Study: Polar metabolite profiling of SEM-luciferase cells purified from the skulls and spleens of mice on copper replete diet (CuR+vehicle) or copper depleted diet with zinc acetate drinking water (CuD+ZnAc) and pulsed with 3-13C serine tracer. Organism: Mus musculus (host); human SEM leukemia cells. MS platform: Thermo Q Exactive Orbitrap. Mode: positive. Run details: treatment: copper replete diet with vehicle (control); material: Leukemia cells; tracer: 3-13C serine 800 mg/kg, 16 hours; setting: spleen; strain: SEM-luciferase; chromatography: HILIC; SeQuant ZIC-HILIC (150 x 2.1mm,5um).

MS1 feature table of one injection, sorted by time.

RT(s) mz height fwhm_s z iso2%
317 198.086 1.6e5 55 - -
317 113.070 1.5e5 9 - -
317 818.900 1.4e5 30 - -
317 140.081 1.3e5 8 - -
317 444.282 1.3e5 9 - -
317 350.141 1.2e5 16 - -
317 140.068 1.2e5 11 - -
318 203.137 3.9e5 21 - -
318 528.369 1.2e5 20 - -
318 173.091 1.1e5 15 - -
319 97.076 2.2e5 8 - -
319 103.058 2.2e5 43 - -
319 73.076 1.8e5 13 - -
320 410.051 6.4e5 6 - -
320 276.062 2.7e5 12 - -
320 130.164 1.8e5 15 - -
320 223.097 1.6e5 41 - -
320 174.127 1.5e5 58 - -
322 141.065 4.6e5 23 - -
322 84.044 2.2e5 56 - -
322 121.068 2.1e5 43 - -
322 792.573 1.6e5 20 - -
323 196.096 1.5e5 30 - -
324 204.111 2.2e5 15 - -
324 294.106 1.6e5 30 - -
324 772.553 1.4e5 14 - -
324 600.434 1.2e5 8 - -
325 410.051 5.9e5 5 - -
325 210.059 2.5e5 25 - -
325 650.434 2.4e5 52 - -
325 158.117 1.9e5 36 - -
325 72.044 1.7e5 44 - -
325 547.976 1.4e5 10 - -
325 419.091 1.3e5 21 - -
325 262.157 1.2e5 18 - -
325 250.086 1.1e5 28 - -
326 159.076 3.0e5 21 - -
326 74.023 2.4e5 26 - -
326 219.054 1.5e5 47 - -
326 751.378 1.1e5 17 - -
